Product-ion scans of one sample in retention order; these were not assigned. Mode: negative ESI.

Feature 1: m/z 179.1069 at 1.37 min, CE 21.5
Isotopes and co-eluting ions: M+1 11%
ProductMz Abund
69.9469 15
179.1069 999

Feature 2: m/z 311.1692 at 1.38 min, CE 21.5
ProductMz Abund
139.1117 53
171.1018 230
185.1175 14
201.1124 43
211.1332 21
223.2067 12
267.1971 16
275.2013 22
293.2125 123
311.1687 999

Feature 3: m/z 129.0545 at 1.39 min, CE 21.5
ProductMz Abund
59.9561 380
67.0174 553
84.9371 548
99.9244 999
129.0542 970

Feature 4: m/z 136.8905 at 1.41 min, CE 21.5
ProductMz Abund
93.0333 47
136.8906 999

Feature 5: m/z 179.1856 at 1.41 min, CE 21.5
ProductMz Abund
179.0743 7
179.0807 6
179.1069 999
179.1396 7
179.1862 5

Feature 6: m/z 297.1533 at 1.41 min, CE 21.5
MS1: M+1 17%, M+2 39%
ProductMz Abund
69.0309 356
79.9665 12
201.8586 14
206.1822 12
235.1698 49
242.0455 14
279.1982 17
297.1525 999

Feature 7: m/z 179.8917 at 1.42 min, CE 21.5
ProductMz Abund
115.9193 999

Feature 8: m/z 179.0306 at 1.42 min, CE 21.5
ProductMz Abund
179.0742 7
179.0808 6
179.1069 999
179.1397 7
179.1857 6

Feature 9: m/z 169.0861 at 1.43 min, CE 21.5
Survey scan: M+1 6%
ProductMz Abund
71.0486 23
97.0648 21
123.0796 27
125.0597 38
125.0959 999
134.8935 55
141.0907 24
169.0861 279

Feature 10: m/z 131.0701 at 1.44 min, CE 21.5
ProductMz Abund
54.9401 40
59.0270 44
69.8865 491
85.0644 121
87.0437 216
98.9377 61
99.9243 452
109.9736 41
113.9249 999
131.0699 286

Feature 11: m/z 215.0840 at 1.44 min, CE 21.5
ProductMz Abund
59.0123 915
99.0071 367
115.9197 318
120.9211 459
125.8723 457
143.1069 323
179.1071 596
197.8558 999
199.8507 355
201.8661 434

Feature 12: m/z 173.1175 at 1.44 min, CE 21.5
ProductMz Abund
59.0123 322
71.0124 460
99.0073 429
99.9243 633
100.9321 222
111.0802 978
115.9194 676
116.9272 891
129.8782 308
173.1172 999

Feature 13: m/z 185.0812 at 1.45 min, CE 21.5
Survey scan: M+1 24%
ProductMz Abund
71.0374 91
71.0415 230
103.0388 84
123.0806 91
138.8897 95
140.8665 110
140.8990 125
141.0909 784
156.8938 193
185.0811 999

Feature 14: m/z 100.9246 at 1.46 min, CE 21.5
ProductMz Abund
70.0246 94
100.9246 999

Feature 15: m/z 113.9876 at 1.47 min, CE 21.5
ProductMz Abund
62.0785 35
68.9943 999
69.9976 940
97.9299 551
102.0950 35
113.9876 172

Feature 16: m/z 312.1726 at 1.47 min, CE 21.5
ProductMz Abund
163.8394 35
171.1018 33
172.1053 33
175.8011 12
244.8221 11
265.1470 14
276.2067 13
292.1753 13
294.2158 35
312.1723 999

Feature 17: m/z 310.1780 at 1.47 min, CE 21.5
ProductMz Abund
91.9687 18
155.1066 20
156.1101 31
171.1012 49
172.1048 29
194.1258 29
210.1212 35
246.8712 20
292.1997 212
310.1772 999

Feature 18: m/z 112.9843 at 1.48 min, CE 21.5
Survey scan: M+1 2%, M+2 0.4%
ProductMz Abund
68.9943 999
112.9843 95

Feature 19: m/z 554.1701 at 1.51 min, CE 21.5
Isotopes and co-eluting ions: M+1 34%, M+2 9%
ProductMz Abund
100.9321 109
115.9194 297
158.9745 999

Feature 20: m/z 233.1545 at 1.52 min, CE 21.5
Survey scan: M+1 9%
ProductMz Abund
57.0330 15
72.9915 21
83.0486 26
85.0279 17
99.0073 54
111.0073 28
115.0022 22
129.0179 52
188.9419 21
233.1544 999

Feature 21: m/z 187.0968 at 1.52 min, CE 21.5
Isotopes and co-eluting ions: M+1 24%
ProductMz Abund
99.9245 55
113.9250 92
115.9197 39
125.0959 439
141.1275 46
142.8970 62
143.8976 55
158.8920 56
159.8929 89
187.0970 999

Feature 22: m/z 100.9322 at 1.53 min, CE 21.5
ProductMz Abund
70.0116 37
100.9322 999

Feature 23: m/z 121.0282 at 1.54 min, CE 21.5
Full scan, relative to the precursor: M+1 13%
ProductMz Abund
65.9868 12
94.0281 23
121.0282 999

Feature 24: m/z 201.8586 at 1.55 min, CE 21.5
ProductMz Abund
59.0126 15
76.9438 14
93.8793 13
99.9247 45
100.9248 33
139.1122 56
156.0668 17
183.1025 38
183.8563 14
201.8593 999

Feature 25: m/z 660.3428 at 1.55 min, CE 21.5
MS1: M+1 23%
ProductMz Abund
70.0036 42
70.0077 120
265.1480 999

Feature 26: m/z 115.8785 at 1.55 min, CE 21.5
ProductMz Abund
99.9243 999
115.8761 48

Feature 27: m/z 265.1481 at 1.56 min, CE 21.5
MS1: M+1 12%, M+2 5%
ProductMz Abund
96.9586 13
265.1479 999

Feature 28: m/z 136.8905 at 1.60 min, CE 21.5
ProductMz Abund
91.8955 5
93.0334 29
99.9251 6
136.8906 999

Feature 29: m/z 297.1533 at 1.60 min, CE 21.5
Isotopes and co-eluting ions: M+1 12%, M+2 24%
ProductMz Abund
66.9013 12
110.9395 11
121.0837 11
133.0111 11
183.0135 14
201.8592 16
297.1526 999

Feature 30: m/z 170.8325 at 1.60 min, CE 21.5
ProductMz Abund
104.9370 20
115.1092 21
126.0993 40
127.0751 210
127.1114 54
134.8930 29
170.8324 999

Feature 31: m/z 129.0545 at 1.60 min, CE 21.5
ProductMz Abund
57.0331 340
65.9435 149
67.0175 369
70.9597 999
84.9368 206
84.9834 272
85.0281 407
99.9245 608
101.0228 259
129.0548 465

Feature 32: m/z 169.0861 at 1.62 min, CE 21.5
ProductMz Abund
69.8852 154
69.8894 76
71.0487 52
97.0646 26
125.0593 41
125.0959 999
126.0988 28
134.8646 33
134.8935 201
169.0862 305

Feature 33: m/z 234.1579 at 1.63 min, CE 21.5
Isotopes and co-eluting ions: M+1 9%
ProductMz Abund
99.0073 14
116.9269 14
122.8316 15
199.8506 34
209.9434 14
234.1580 999

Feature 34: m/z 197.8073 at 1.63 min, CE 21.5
ProductMz Abund
63.9283 14
153.0914 25
160.8412 108
161.8820 17
162.8383 259
197.8074 999

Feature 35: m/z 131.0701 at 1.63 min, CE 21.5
ProductMz Abund
53.9330 28
55.0132 31
85.0644 122
87.0436 353
98.9377 83
99.9244 437
113.9249 999
131.0699 295

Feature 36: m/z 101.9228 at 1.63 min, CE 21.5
ProductMz Abund
99.9243 999
101.9227 414

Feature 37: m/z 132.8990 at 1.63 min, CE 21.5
ProductMz Abund
100.9321 79
115.9194 999
116.9195 33
132.8993 64

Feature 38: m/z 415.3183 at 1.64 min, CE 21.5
ProductMz Abund
102.0546 999
112.9856 214
229.9586 220
353.9112 199

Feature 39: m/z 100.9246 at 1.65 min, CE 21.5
ProductMz Abund
99.9244 303
100.9019 6
100.9247 302
100.9322 999
100.9658 9

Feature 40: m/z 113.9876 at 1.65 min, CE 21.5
ProductMz Abund
68.9943 999
69.9976 898
97.9299 628
105.1384 28
113.9877 197

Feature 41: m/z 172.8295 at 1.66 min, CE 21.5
ProductMz Abund
57.0330 62
59.0124 84
71.0124 141
73.0279 57
99.0074 181
111.0802 426
115.9192 45
116.9272 52
129.8782 99
172.8299 999

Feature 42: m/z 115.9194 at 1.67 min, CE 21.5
ProductMz Abund
70.9210 11
99.9244 108
115.9194 999

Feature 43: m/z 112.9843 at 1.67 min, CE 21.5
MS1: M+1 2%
ProductMz Abund
68.9943 999
112.9843 98

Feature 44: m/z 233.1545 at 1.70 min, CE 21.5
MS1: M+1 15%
ProductMz Abund
70.9026 8
99.0071 8
129.0180 10
188.9423 8
233.1544 999

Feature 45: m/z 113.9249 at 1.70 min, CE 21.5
ProductMz Abund
55.9011 5
68.9943 149
69.9976 138
71.0762 31
97.9298 105
113.9249 999

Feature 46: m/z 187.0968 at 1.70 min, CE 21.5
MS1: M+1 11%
ProductMz Abund
99.9240 40
113.9247 56
125.0959 480
126.0996 21
142.8973 27
143.0705 27
143.8977 34
158.8920 49
159.8931 52
187.0969 999

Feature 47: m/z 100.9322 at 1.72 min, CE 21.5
ProductMz Abund
99.9244 253
100.9030 7
100.9247 259
100.9322 999
100.9648 7

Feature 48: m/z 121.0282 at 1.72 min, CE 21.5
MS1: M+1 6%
ProductMz Abund
94.0284 12
121.0282 999

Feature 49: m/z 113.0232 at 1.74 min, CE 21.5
ProductMz Abund
68.9942 999

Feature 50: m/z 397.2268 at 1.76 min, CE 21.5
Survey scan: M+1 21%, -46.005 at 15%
ProductMz Abund
53.0407 7
99.0070 16
117.0185 8
287.2829 7
337.1552 15
397.2266 999

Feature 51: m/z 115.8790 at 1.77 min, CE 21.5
ProductMz Abund
69.8086 213
99.9243 999
115.8768 59

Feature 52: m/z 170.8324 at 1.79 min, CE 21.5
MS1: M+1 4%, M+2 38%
ProductMz Abund
62.0744 16
70.0524 193
126.8799 23
127.0752 200
127.1116 50
134.8933 30
135.8934 36
136.8906 42
170.8323 999

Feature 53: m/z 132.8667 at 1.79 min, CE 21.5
ProductMz Abund
100.9322 81
115.9194 999
116.9196 25

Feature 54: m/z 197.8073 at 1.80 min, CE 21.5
ProductMz Abund
61.9869 17
99.9247 14
105.9038 17
111.0440 16
160.8410 102
162.8382 242
197.8074 999

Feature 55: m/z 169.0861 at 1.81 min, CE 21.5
ProductMz Abund
71.0489 35
97.0643 32
125.0595 61
125.0960 999
132.8675 24
134.8645 42
134.8936 156
169.0860 390

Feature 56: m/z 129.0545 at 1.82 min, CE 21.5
ProductMz Abund
52.9902 127
84.9372 234
84.9837 455
85.0280 461
91.0261 156
99.9245 999
129.0543 290

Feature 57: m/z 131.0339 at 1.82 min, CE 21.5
ProductMz Abund
63.0092 26
73.0491 27
85.0645 125
87.0437 278
98.9376 49
99.9244 357
113.9249 999
131.0337 158

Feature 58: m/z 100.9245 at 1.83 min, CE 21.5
ProductMz Abund
99.9244 281
100.8982 6
100.9247 286
100.9322 999

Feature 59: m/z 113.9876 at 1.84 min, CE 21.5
ProductMz Abund
68.9943 999
69.9976 716
97.9298 625
113.9877 145

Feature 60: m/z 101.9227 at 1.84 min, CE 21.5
ProductMz Abund
99.9244 999
101.9227 414

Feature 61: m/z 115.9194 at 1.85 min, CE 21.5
ProductMz Abund
70.9193 17
99.9243 99
115.9194 999

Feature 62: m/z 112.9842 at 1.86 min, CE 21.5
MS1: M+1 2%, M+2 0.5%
ProductMz Abund
68.9943 999
112.9843 99

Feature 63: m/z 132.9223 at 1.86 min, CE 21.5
ProductMz Abund
100.9322 102
115.9194 999
116.9196 44
132.9222 203

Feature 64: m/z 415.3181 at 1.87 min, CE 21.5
ProductMz Abund
102.0548 999
132.0333 251
136.8429 276
163.8870 321
179.8817 595
254.3167 288
270.2114 267
285.0797 267
411.1103 277

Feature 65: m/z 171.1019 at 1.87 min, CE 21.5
ProductMz Abund
83.0124 56
115.9196 75
127.0751 559
127.1114 120
134.8646 64
134.8936 193
135.8936 62
136.8616 89
136.8909 227
171.1019 999

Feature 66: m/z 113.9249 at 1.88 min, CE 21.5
ProductMz Abund
68.9943 146
69.9976 150
71.0770 28
97.9299 105
113.9249 999

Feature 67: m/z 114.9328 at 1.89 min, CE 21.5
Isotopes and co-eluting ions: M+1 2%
ProductMz Abund
68.9943 58
97.9300 96
99.9244 791
114.9328 999

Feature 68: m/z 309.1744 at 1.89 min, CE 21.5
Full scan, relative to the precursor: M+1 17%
ProductMz Abund
99.0075 8
155.1063 8
171.1019 11
183.1384 14
185.1181 9
209.1172 11
209.1543 8
265.2175 15
291.1971 37
309.1747 999

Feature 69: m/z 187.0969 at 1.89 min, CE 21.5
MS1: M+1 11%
ProductMz Abund
69.0260 273
69.0302 133
98.9381 24
113.9248 76
125.0959 468
142.8972 27
143.8980 58
158.8923 50
159.8926 83
187.0969 999

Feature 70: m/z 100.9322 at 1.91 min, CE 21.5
ProductMz Abund
99.9244 276
100.8978 6
100.9247 252
100.9322 999
100.9638 5

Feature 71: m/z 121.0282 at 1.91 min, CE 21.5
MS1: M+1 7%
ProductMz Abund
55.9387 9
94.0282 11
100.9250 12
121.0282 999

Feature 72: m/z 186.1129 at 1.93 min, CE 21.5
ProductMz Abund
97.9139 48
99.9243 48
125.0959 691
127.8881 69
139.8874 43
141.9044 56
142.8971 60
158.8920 96
169.0853 41
186.1127 999

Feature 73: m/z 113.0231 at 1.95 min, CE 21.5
ProductMz Abund
68.9943 999

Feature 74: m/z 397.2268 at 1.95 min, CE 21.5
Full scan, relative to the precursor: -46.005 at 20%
ProductMz Abund
75.0296 19
86.9737 18
211.9431 19
248.7857 19
300.2675 21
397.2263 999

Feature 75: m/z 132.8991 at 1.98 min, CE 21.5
ProductMz Abund
100.9322 81
115.9194 999
116.9197 31
132.8992 46

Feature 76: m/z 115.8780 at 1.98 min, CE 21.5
ProductMz Abund
99.9243 999
115.8811 51

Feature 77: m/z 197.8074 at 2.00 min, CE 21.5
ProductMz Abund
61.9869 41
91.9147 30
138.0683 35
160.8414 96
162.8384 252
197.8074 999

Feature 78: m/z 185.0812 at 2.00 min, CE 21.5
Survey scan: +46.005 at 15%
ProductMz Abund
99.9245 86
116.9270 75
125.0962 173
139.8889 98
140.8665 134
140.8988 233
141.0907 930
145.8452 72
156.8939 400
185.0815 999

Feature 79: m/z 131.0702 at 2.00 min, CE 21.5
ProductMz Abund
56.9722 27
57.0328 40
59.0123 36
85.0644 135
87.0437 383
98.9379 95
99.9244 488
113.9250 999
131.0701 364

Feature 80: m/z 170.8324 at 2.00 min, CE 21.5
ProductMz Abund
70.8801 113
127.0753 300
127.1115 71
134.8948 28
135.8931 31
136.8906 43
170.8324 999

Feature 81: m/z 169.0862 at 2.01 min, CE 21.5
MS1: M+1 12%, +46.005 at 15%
ProductMz Abund
71.0487 76
97.0645 72
123.0806 56
125.0595 85
125.0960 999
134.8641 43
134.8935 235
169.0860 348

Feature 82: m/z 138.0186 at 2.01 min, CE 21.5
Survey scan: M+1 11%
ProductMz Abund
99.9244 69
108.0205 108
109.8965 63
138.0184 999

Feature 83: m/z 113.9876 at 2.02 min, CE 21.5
ProductMz Abund
68.9943 999
69.9976 931
97.9300 631
113.9873 199

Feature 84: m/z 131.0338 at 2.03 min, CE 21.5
ProductMz Abund
59.0122 40
85.0644 73
87.0438 199
98.9375 46
99.9243 370
113.9249 999
131.0339 123

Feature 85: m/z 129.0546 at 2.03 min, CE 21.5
ProductMz Abund
69.0804 999
69.0846 939
84.9837 174
85.0280 269
89.0317 81
99.9243 395
119.0454 72
129.0543 174

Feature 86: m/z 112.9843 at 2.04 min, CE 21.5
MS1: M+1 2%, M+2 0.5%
ProductMz Abund
68.9943 999
112.9843 100

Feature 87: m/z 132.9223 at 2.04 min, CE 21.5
ProductMz Abund
100.9322 77
115.9194 999
116.9197 37
132.9222 176

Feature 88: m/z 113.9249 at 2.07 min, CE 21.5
ProductMz Abund
68.9943 196
69.0260 152
69.0303 54
69.9976 158
73.0182 7
97.9299 116
113.9249 999

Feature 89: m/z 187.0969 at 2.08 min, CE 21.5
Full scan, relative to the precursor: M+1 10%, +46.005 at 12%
ProductMz Abund
70.9590 88
99.9245 37
113.9249 50
116.9273 32
125.0959 490
126.0992 34
143.8979 34
158.8923 38
159.8929 59
187.0969 999

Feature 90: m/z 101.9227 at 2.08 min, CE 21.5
ProductMz Abund
71.0376 23
71.0419 33
99.9244 999
101.9228 343

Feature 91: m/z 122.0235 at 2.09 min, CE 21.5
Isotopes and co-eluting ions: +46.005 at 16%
ProductMz Abund
53.0514 68
94.0283 304
122.0235 999

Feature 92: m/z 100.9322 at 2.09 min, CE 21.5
ProductMz Abund
99.9244 313
100.8977 9
100.9033 5
100.9246 360
100.9322 999
100.9634 7

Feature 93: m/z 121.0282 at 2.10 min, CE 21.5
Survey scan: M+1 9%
ProductMz Abund
54.8790 12
58.2017 12
70.6012 88
76.6170 13
94.0285 24
121.0282 999

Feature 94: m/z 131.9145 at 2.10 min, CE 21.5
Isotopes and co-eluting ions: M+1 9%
ProductMz Abund
99.9243 124
100.9322 54
115.9194 999

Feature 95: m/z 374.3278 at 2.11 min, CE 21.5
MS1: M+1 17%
ProductMz Abund
71.0085 999
122.1579 176
150.9637 175
162.0432 181
198.0414 166
206.1974 186
235.2765 196
328.9590 231

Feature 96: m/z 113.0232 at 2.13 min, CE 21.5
ProductMz Abund
68.9942 999

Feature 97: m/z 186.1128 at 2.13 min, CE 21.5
ProductMz Abund
97.9136 61
99.9239 30
101.9460 26
125.0959 624
127.8885 46
139.8885 82
141.9044 54
142.8971 49
158.8920 77
186.1126 999

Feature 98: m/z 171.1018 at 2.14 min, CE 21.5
ProductMz Abund
97.9297 64
113.9249 85
114.9322 89
115.9190 57
126.9431 49
127.0753 509
127.1119 87
134.8937 80
136.8904 105
171.1016 999

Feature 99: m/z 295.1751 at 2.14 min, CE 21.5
ProductMz Abund
129.0544 113
171.1013 43
200.8590 53
201.8582 89
230.9873 19
238.0668 232
238.1111 26
251.1653 23
277.2178 91
295.1781 999

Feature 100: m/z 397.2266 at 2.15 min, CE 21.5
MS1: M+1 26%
ProductMz Abund
73.9707 10
143.0871 11
199.8581 11
397.2264 999

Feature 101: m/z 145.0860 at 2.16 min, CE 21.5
ProductMz Abund
99.9244 94
100.9322 868
101.0594 22
101.9322 102
115.9194 999
116.9194 113
116.9273 44

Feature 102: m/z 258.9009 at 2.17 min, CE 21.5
ProductMz Abund
99.9243 51
200.8582 999

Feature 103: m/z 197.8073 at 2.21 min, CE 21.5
ProductMz Abund
112.9842 27
153.0905 20
160.8409 90
162.8380 217
197.8075 999

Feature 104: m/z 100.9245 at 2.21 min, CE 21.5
ProductMz Abund
83.9293 13
100.9246 999

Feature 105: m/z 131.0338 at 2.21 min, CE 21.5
ProductMz Abund
70.9002 237
72.8825 39
85.0275 42
85.0645 168
87.0437 315
98.9379 54
99.9243 472
113.0229 66
113.9249 999
131.0338 180

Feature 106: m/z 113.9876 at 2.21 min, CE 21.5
ProductMz Abund
68.9942 999
69.9976 930
97.9300 634
113.9877 122

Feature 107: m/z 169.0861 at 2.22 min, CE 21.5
ProductMz Abund
71.0489 54
97.0649 31
97.9447 27
123.0802 49
125.0959 999
126.0992 34
134.8645 51
134.8934 213
169.0862 235

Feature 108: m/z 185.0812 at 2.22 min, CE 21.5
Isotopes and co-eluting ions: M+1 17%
ProductMz Abund
99.9241 104
125.0960 310
138.8891 217
139.8881 197
140.8667 134
140.8987 252
141.0910 916
141.9029 103
156.8938 250
185.0811 999

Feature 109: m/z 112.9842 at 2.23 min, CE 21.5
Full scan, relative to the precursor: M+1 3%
ProductMz Abund
68.9943 999
112.9842 96

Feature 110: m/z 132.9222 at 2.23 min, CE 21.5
ProductMz Abund
100.9322 97
115.9194 999
116.9195 42
132.9223 185

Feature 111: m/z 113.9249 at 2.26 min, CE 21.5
ProductMz Abund
68.9943 179
69.9976 158
97.9299 114
113.9249 999

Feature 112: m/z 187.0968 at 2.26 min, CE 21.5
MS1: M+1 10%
ProductMz Abund
70.8836 65
99.9242 24
113.9249 52
125.0959 433
142.8972 26
143.1067 21
143.8981 24
158.8922 28
159.8928 36
187.0969 999

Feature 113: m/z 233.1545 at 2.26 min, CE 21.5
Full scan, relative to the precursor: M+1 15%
ProductMz Abund
57.0330 13
71.0764 29
83.0491 8
99.0072 20
111.0072 14
115.0023 9
129.0180 24
139.8936 11
145.0129 8
233.1544 999

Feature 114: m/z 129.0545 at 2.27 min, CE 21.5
ProductMz Abund
82.1075 270
84.9837 588
85.0281 646
96.0561 251
99.9243 999
101.0230 251
115.9194 285
129.0545 562

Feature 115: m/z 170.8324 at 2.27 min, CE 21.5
ProductMz Abund
70.0111 261
115.9190 34
126.0993 46
127.0751 316
127.1117 61
170.8324 999

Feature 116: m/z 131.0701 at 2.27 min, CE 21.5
ProductMz Abund
76.0874 32
85.0644 108
87.0437 317
88.8601 33
98.9376 71
99.9243 410
113.0227 33
113.9249 999
131.0701 222

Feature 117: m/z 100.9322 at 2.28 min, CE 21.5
ProductMz Abund
83.9294 5
100.9322 999

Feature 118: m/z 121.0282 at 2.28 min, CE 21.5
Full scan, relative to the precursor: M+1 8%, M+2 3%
ProductMz Abund
94.0284 21
121.0282 999

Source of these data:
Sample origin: Solanum lycopersicum
MS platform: Thermo Q Exactive Plus Orbitrap
This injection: strain: Moneymaker; material: roots; treatment: hypoxia (48 h waterlogging); method: C30 reversed phase, negative mode; extract: isopropanol/chloroform/methanol lipid extraction; chromatography: Reversed phase; Thermo Accucore C30 (150 x 2.1mm,2.6um)
Title: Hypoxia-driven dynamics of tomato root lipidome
